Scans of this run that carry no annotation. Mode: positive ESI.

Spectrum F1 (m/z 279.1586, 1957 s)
123.108 3
148.968 21
167.045 11
195.223 4
205.008 100
205.796 3
219.199 3
221.243 4
223.203 3
237.275 4
238.204 3
243.126 5
261.160 34
262.217 3

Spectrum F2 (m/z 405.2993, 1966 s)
99.103 42
112.982 16
127.063 20
141.084 47
149.011 49
247.020 100
261.176 22
265.158 9
275.071 42
289.028 70
303.183 8
307.222 9
360.252 12
387.263 46

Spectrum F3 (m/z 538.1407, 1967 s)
104.107 55
149.045 100
151.042 28
167.055 16
184.073 21
281.051 59
282.051 30
283.048 66
299.061 76
300.062 32
301.058 87
344.975 16
346.974 38
417.035 20

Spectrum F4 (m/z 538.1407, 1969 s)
223.047 1
281.114 10
282.014 4
283.033 12
296.940 3
298.983 3
475.382 3
477.500 1
493.429 9
505.168 29
519.738 5
520.526 15
521.151 100
522.046 2

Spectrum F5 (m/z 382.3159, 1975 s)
103.051 100
119.023 3
175.087 61
220.180 3
254.280 2
282.238 2
319.349 3
322.269 2
324.195 2
337.189 22
339.154 1
346.259 2
364.270 19
365.196 6

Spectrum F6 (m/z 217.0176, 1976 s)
112.965 5
115.119 7
121.147 9
142.141 4
143.142 6
155.072 54
157.047 100
158.054 14
171.041 5
173.123 54
175.967 59
185.117 5
199.076 94
200.041 23

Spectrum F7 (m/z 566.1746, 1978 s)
391.139 15
441.361 51
479.026 16
480.891 28
492.378 16
503.665 18
507.354 42
509.299 47
521.705 44
522.372 38
531.561 16
548.671 45
549.446 100
558.319 23

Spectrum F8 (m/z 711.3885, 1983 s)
379.097 13
386.331 10
449.288 14
520.828 9
535.598 13
590.213 9
606.751 11
613.754 23
637.672 14
651.805 13
653.481 100
666.651 28
676.517 19
693.644 38

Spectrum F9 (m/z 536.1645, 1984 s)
147.066 4
149.045 45
167.055 10
221.084 12
223.063 10
239.095 6
281.051 80
299.062 100
326.966 4
341.018 10
344.976 13
359.028 15
415.036 62
503.107 11

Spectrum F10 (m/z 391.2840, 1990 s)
113.062 34
141.143 1
148.928 100
166.987 24
233.154 2
237.286 2
260.999 23
277.953 1
279.112 99
279.956 2
289.157 1
333.247 1
345.990 1
373.301 5

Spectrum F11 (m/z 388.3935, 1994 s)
109.121 12
163.012 11
268.310 15
269.118 11
283.163 7
296.369 32
297.254 10
307.227 10
325.155 90
328.223 7
343.228 100
353.254 12
370.311 40
371.227 44

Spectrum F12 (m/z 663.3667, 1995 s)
469.398 5
478.445 8
551.488 14
565.415 9
603.421 5
604.575 5
605.471 100
607.430 82
618.584 10
634.731 9
644.891 6
645.637 17
646.562 4
654.787 6

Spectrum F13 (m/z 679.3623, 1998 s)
364.424 15
417.473 17
472.575 13
580.687 15
605.449 25
606.417 100
619.233 15
621.380 42
631.522 16
632.808 16
634.778 24
660.713 29
661.492 56
662.492 49

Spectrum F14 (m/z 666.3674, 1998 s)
213.163 1
215.143 3
223.052 4
243.174 1
271.205 7
279.114 9
335.176 9
377.090 1
433.154 6
453.122 8
509.184 40
565.247 12
621.309 100

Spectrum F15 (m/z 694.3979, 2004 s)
335.001 10
349.299 5
509.365 17
550.664 9
551.711 61
579.703 11
596.580 8
600.431 7
613.508 6
621.407 100
631.585 19
634.518 13
649.620 17
676.679 27

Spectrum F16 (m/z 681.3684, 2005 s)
323.344 11
496.462 29
553.265 11
617.597 14
618.665 24
621.490 62
622.377 100
623.549 11
625.297 25
635.512 33
636.429 13
662.697 15
663.433 50
664.328 19

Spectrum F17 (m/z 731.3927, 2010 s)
184.037 42
397.250 12
481.426 25
574.423 61
588.630 8
590.589 17
633.636 21
650.685 12
657.718 11
673.368 8
675.444 8
686.331 12
713.872 38
714.626 100

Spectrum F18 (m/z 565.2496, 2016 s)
159.085 1
215.128 4
223.046 1
241.210 4
243.176 1
271.230 11
279.106 6
335.189 18
377.136 2
453.188 8
509.198 100
509.941 5
565.249 5

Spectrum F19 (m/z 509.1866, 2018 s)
223.121 23
241.101 2
279.177 14
297.198 3
397.129 9
453.170 100
453.982 9

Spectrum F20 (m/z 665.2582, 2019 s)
359.317 35
453.441 18
457.246 18
605.218 34
608.809 30
609.502 39
619.652 36
620.548 30
621.597 49
622.397 100
646.440 59
647.485 71
648.577 33
656.523 25

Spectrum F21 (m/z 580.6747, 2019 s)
95.086 1
109.101 1
147.117 8
163.015 2
184.073 47
223.047 1
239.046 5
295.110 4
313.123 1
337.024 33
393.086 42
469.117 21
510.157 1
525.179 100

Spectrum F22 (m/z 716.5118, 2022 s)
184.131 10
531.468 21
575.540 73
618.555 20
619.450 11
629.469 12
653.533 32
659.341 19
669.359 10
671.529 32
681.592 11
698.502 68
699.497 100
700.576 10

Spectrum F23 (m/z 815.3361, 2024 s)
116.968 42
125.000 1
134.979 1
184.073 53
185.076 3
195.036 100
207.997 2
453.108 1
630.551 3

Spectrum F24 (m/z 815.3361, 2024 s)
183.973 14
194.934 100
208.048 2
367.367 1
627.832 2
628.655 4
629.659 18
630.602 66
673.543 2
717.755 2
757.711 1
770.471 1
796.771 8
797.693 5

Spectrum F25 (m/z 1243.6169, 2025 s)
510.386 14
517.430 6
548.379 4
621.368 27
622.380 100
623.462 10
844.788 5
958.915 4
974.962 8
1158.352 16
1169.907 10
1181.488 14
1207.835 3
1215.313 4

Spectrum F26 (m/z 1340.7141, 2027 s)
550.904 6
643.343 4
660.389 2
719.297 55
720.394 100
721.010 3
724.473 2
978.345 3
1032.931 7
1189.479 2
1254.250 12
1264.520 6
1277.874 3
1305.169 4

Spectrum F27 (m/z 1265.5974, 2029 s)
643.301 59
644.336 100
645.322 61
646.192 1

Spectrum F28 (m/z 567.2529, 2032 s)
215.142 20
216.146 19
223.051 36
224.055 29
271.205 20
272.209 24
273.212 27
279.114 22
280.117 27
281.120 18
378.093 20
455.128 34
511.190 61
567.252 100

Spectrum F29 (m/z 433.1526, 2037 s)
187.055 2
215.069 8
222.987 6
227.059 2
244.947 11
271.152 2
279.061 19
320.989 29
321.660 2
322.902 6
335.137 5
377.042 100
377.666 4
415.294 2

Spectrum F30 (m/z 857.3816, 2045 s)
573.348 3
597.572 3
601.557 4
671.688 5
672.560 35
739.991 3
756.633 3
769.603 15
770.547 100
772.334 4
799.016 3
801.559 26
812.514 7
839.623 14

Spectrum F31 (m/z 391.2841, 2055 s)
113.051 36
148.926 98
166.926 23
233.078 2
247.119 1
259.862 2
260.978 27
279.077 100
279.932 1
289.089 1
331.193 1
346.279 2
373.327 6
374.171 2

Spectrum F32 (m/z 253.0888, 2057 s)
111.139 4
151.071 5
165.153 4
169.061 7
177.148 5
193.068 17
195.038 58
197.096 13
209.224 5
210.998 81
211.784 11
217.211 11
235.230 100
235.950 5

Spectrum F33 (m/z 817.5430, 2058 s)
107.049 2
163.111 24
184.073 17
185.077 2
203.143 2
219.174 100
337.272 1
457.232 2
481.232 1
632.565 1

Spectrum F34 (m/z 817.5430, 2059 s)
184.012 2
219.153 7
457.283 2
481.362 2
576.277 51
576.890 2
630.976 3
632.396 100
688.371 18
799.715 2

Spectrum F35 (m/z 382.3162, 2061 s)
103.028 100
175.070 46
249.258 2
277.095 2
283.282 2
296.947 2
322.281 3
323.328 2
336.063 2
337.280 24
340.372 1
346.143 2
364.382 21
365.326 8

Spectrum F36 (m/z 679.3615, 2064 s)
494.441 17
533.513 13
546.082 12
549.523 21
551.429 12
615.963 12
619.748 22
621.497 22
622.865 32
634.499 14
643.323 12
660.773 63
661.655 100
662.564 48

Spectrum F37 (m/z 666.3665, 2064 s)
271.205 3
272.208 4
279.114 6
280.117 4
335.177 5
336.180 5
433.153 3
453.122 4
454.126 5
509.184 13
510.188 31
566.250 11
621.310 7
622.312 100

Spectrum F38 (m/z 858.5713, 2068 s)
120.966 18
184.073 32
207.998 100
209.001 7
362.267 4
427.327 4
433.168 4
580.889 4
636.438 4
652.539 15
674.519 37
771.492 5
772.492 48
789.877 4

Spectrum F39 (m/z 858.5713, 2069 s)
207.832 12
652.593 15
673.612 6
674.651 100
675.662 6
727.426 4
761.653 5
771.590 8
772.491 86
799.634 7
803.482 3
814.604 7
823.684 8
841.641 27

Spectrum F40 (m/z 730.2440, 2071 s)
206.901 6
222.940 15
281.039 17
297.062 10
314.877 5
341.065 5
355.003 34
371.059 56
429.050 87
445.043 100
519.101 7
650.989 8
667.124 34
713.593 7

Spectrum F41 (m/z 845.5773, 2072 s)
90.060 4
163.111 15
174.939 4
184.073 42
219.174 100
228.795 4
241.852 4
253.722 5
399.935 4
418.823 6
661.643 5
712.293 5
720.080 4
799.959 5

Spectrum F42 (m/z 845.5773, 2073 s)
219.189 11
483.278 4
576.412 75
632.413 42
659.712 14
660.678 100
688.571 6
758.503 6
760.790 4
785.597 8
786.581 11
787.564 5
827.608 24
828.608 6

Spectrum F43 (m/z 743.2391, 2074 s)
600.460 18
602.666 16
645.639 46
654.367 15
669.554 15
680.476 16
683.600 58
684.431 34
685.316 19
697.730 21
698.464 68
708.641 16
724.677 26
725.558 100

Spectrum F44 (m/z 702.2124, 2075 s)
223.105 17
281.081 20
355.209 20
364.419 32
371.112 52
429.166 62
445.130 100
519.074 14
657.545 13
666.646 29
667.326 55
683.868 12
684.612 51
685.595 32

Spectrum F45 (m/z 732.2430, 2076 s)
183.970 77
355.157 33
356.138 18
357.050 33
371.102 42
372.140 25
373.084 49
429.067 41
430.073 28
431.067 94
445.113 42
446.142 35
447.122 100
669.028 84

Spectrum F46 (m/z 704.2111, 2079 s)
184.085 29
223.089 15
299.083 15
355.121 21
357.038 22
371.151 23
373.165 36
430.140 18
431.178 37
445.156 20
447.120 92
521.238 15
669.123 100
686.602 27

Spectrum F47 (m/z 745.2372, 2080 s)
360.441 33
459.174 11
461.195 16
521.399 13
536.553 18
604.656 21
621.774 15
647.494 35
671.693 15
685.108 18
687.486 19
699.707 15
727.441 100
728.435 48

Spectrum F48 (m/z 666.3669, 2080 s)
213.163 1
215.143 3
223.051 4
243.174 1
271.205 7
279.114 10
335.176 10
433.153 6
453.122 9
509.184 40
565.247 12
621.309 100

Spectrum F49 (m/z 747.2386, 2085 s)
183.980 100
463.293 19
562.524 6
563.538 5
604.658 7
606.602 8
649.507 35
685.262 8
687.637 12
689.599 10
711.617 5
728.713 12
729.548 30
730.482 9

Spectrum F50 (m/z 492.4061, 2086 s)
108.868 3
110.128 3
121.099 4
131.023 3
142.060 4
180.134 3
252.079 4
270.242 100
314.053 4
324.733 3
421.396 4
474.350 3
488.522 4
492.402 65

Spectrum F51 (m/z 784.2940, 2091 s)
93.070 2
95.086 2
100.112 16
109.101 1
120.966 3
125.000 3
146.981 3
155.010 4
184.073 100
185.077 8
207.998 22
577.516 5
599.498 3
748.438 3

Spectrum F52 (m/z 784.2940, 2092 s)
184.021 48
207.931 15
421.288 18
473.400 10
577.622 14
599.599 100
642.875 12
643.650 17
686.651 13
697.491 22
724.609 19
725.635 20
748.479 22
766.583 23

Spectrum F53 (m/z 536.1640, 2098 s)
147.065 5
149.045 73
167.055 15
221.084 13
223.063 9
225.042 8
239.095 6
281.051 83
299.062 100
326.965 11
341.018 9
344.976 38
359.028 14
415.036 18

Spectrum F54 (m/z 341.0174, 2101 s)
171.142 4
242.276 4
256.242 4
281.215 8
284.277 4
296.231 4
299.305 5
305.329 42
306.293 4
322.282 7
323.264 100
324.392 16
325.055 9
325.997 8

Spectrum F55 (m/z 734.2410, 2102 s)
183.981 100
357.113 10
359.082 7
372.076 11
373.167 16
374.192 8
430.153 7
431.196 23
432.115 15
433.080 23
447.149 19
448.131 12
449.116 22
671.146 29

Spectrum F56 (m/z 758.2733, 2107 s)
184.033 100
265.055 6
281.029 92
341.095 15
355.105 16
415.073 6
429.103 45
503.095 90
573.488 12
617.594 8
698.594 29
699.579 16
740.350 19
741.139 7

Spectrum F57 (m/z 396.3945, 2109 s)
109.018 8
151.112 7
281.345 6
312.182 7
313.128 6
329.067 7
333.227 12
336.266 14
337.118 21
338.131 9
351.258 100
354.978 7
378.324 80
379.307 38

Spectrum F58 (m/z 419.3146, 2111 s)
113.096 12
127.062 65
141.086 13
149.006 6
167.032 1
261.074 18
265.242 1
273.846 3
275.120 100
279.166 5
289.099 21
293.161 21
307.235 5
401.211 2

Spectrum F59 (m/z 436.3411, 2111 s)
98.984 71
100.112 100
149.023 49
210.948 9
232.762 5
260.180 6
376.288 18
403.357 6
436.347 13

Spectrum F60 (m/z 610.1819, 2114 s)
149.045 41
167.055 9
221.084 52
225.042 6
239.094 25
266.999 15
281.051 29
285.009 100
299.062 40
344.976 14
355.069 92
400.984 24
415.037 8
418.995 14

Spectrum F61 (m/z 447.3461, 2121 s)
99.108 16
141.048 62
148.992 5
287.836 4
289.093 100
307.156 30
384.245 3
387.324 2
391.192 5
401.282 2
402.392 4
412.424 2
429.457 15
431.247 67

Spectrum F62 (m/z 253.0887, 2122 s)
111.053 5
123.098 8
133.081 5
151.132 5
153.192 8
169.087 7
175.091 8
193.029 25
195.040 64
197.115 7
210.942 83
217.188 24
235.121 100
235.997 7

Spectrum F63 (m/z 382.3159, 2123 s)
103.023 100
175.096 58
175.884 2
262.277 2
283.296 3
308.164 2
319.374 3
324.045 3
337.212 25
346.221 2
347.395 2
350.374 2
364.261 21
365.297 6

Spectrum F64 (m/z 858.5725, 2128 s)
109.101 3
110.021 5
120.966 15
184.073 17
207.998 100
443.247 2
465.235 3
487.218 7
651.534 19
664.556 2
673.515 35
691.522 3
770.472 2
771.486 62

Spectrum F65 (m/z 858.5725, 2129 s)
207.992 5
651.668 17
673.564 100
674.509 2
716.758 2
760.643 9
770.610 3
771.564 87
772.424 4
795.717 4
814.802 2
822.583 4
840.573 10
841.666 2

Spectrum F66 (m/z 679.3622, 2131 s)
184.082 22
433.242 15
494.442 27
549.536 19
561.609 16
616.626 22
618.720 23
621.101 39
623.726 18
634.755 42
660.603 31
661.564 100
662.556 28
669.654 15

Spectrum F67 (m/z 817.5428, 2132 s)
184.004 9
337.280 7
505.349 7
630.704 8
632.503 100
688.379 94
736.625 6
743.568 8
744.482 74
754.427 5
757.644 4
799.009 7
799.697 21
800.548 16

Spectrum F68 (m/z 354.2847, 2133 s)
103.060 100
119.009 1
175.030 79
175.837 1
266.931 5
291.196 1
296.188 2
309.232 4
319.201 2
335.652 1
336.305 10
337.193 42

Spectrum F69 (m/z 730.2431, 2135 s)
207.015 10
223.001 14
281.059 12
297.118 15
341.034 7
355.037 36
371.056 59
429.060 94
445.068 100
519.147 12
589.526 7
651.130 7
667.153 44
711.934 7

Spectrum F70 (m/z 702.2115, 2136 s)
223.063 36
355.225 25
364.178 38
371.207 50
429.226 36
445.166 72
517.444 23
615.433 32
617.720 19
639.625 27
667.306 58
683.828 45
684.528 100
685.549 71

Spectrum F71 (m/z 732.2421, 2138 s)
184.021 100
223.093 7
355.123 5
357.082 5
373.109 6
429.082 9
430.168 6
431.121 22
445.229 7
446.262 5
447.131 19
669.117 17
714.093 6
715.583 6

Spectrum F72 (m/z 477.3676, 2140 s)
123.024 8
305.228 9
365.208 12
370.244 8
392.051 8
401.262 13
416.790 8
417.484 17
419.244 11
432.326 68
433.262 11
449.715 10
459.316 100
460.161 40

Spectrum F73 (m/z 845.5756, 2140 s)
107.016 2
163.111 42
184.073 17
191.981 2
215.021 2
219.174 100
279.865 2
294.948 2
346.176 10
364.186 18
470.228 15
498.197 2
671.119 2
805.554 2

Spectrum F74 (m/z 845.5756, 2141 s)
219.221 7
470.291 7
526.323 11
576.318 4
632.363 28
659.671 2
660.656 10
687.132 2
688.416 100
743.960 2
744.575 4
827.709 5

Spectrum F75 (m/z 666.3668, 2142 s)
213.164 1
215.143 3
223.052 4
241.196 1
243.174 1
271.205 6
279.114 10
335.177 9
433.154 6
453.122 8
509.184 39
565.247 12
621.309 100

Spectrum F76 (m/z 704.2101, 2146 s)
183.974 100
185.096 12
373.103 13
445.302 12
448.826 12
486.458 12
563.512 24
590.930 17
617.378 21
644.229 30
659.386 14
668.582 15
686.458 73
687.573 11

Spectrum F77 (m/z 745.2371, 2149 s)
184.072 53
415.661 25
461.331 29
602.710 26
604.496 31
646.673 30
647.563 37
660.455 32
669.506 26
685.752 76
686.566 28
726.684 72
727.678 100
728.603 73

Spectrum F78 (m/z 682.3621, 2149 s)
100.113 3
111.044 3
184.073 3
247.835 3
264.269 13
293.288 3
347.026 4
373.231 3
393.088 6
457.796 3
525.178 21
527.801 3
581.241 100
637.303 45

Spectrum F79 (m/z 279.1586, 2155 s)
121.106 3
148.937 23
150.004 2
165.091 2
167.017 10
183.029 2
204.996 100
209.149 2
219.189 3
221.130 4
223.131 5
233.181 3
243.123 8
261.139 32

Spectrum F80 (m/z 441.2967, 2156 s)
251.156 17
269.251 71
283.158 80
287.294 43
301.280 16
315.210 33
353.344 16
381.366 29
383.318 19
385.332 87
395.369 27
396.386 67
423.405 100
424.326 48

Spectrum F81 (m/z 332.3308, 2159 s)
119.092 41
169.104 20
171.146 8
185.141 7
212.253 59
213.122 12
237.256 7
240.230 19
269.216 31
272.299 9
287.074 100
290.187 42
314.200 35
315.165 51

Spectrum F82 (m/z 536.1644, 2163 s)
147.066 5
149.045 60
167.055 13
221.084 13
223.063 11
225.043 5
239.094 6
281.051 85
299.061 100
326.965 7
341.018 11
344.976 28
359.028 16
415.036 42

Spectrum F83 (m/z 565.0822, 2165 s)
335.213 11
371.041 100
403.306 6
453.128 6
489.305 6
504.715 6
505.467 8
507.462 7
509.247 60
533.386 6
546.561 18
547.440 41
548.465 9
549.141 5

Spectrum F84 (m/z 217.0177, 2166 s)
130.082 3
135.180 3
147.032 4
155.071 38
157.054 100
157.983 2
161.140 12
173.199 59
175.157 20
176.010 33
185.140 24
189.138 7
199.144 99
200.090 7

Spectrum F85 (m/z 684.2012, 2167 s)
149.045 38
221.084 38
223.063 6
225.043 30
239.094 16
281.050 13
285.009 25
299.062 16
341.018 70
355.069 62
359.028 100
400.983 11
429.088 37
475.000 6

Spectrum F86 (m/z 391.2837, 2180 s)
113.092 36
149.004 97
166.991 20
259.946 1
261.043 25
279.105 100
319.109 1
328.174 1
331.408 1
346.249 1
373.282 8
374.245 1

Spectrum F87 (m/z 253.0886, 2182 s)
141.019 9
151.084 5
175.100 6
177.026 9
179.122 6
193.006 25
194.970 43
197.028 11
207.177 14
210.964 80
217.120 21
225.269 6
235.128 100
236.093 6

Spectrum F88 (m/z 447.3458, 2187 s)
141.103 71
148.977 4
289.043 100
307.188 36
342.990 3
365.043 3
387.399 5
389.079 5
391.147 3
402.218 4
405.268 2
429.383 16
430.412 3
431.128 63

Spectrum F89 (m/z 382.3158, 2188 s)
95.085 4
103.075 100
135.118 3
155.079 4
191.795 4
323.166 3
376.925 3
382.316 12

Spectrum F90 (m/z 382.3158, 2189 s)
103.090 100
175.074 47
231.251 2
261.214 3
277.212 2
322.125 7
324.274 2
327.126 3
336.327 2
337.224 23
346.420 2
347.322 2
364.290 24
365.282 13

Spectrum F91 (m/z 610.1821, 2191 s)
149.045 44
167.055 9
221.084 54
225.042 7
239.094 24
266.998 13
281.051 33
285.009 100
299.061 35
326.967 4
344.975 15
355.069 68
400.983 24
418.994 15

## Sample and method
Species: Mus musculus
Instrument: LTQ Orbitrap Velos Pro
Preparation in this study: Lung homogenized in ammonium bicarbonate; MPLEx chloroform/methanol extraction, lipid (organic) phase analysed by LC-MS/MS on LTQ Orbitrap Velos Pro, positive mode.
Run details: time: 1 days; method: lipidomics LC-MS/MS positive mode, LTQ Orbitrap Velos Pro; material: lung
Dataset: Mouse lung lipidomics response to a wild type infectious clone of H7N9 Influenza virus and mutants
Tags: omics, lipidomics, H7N9
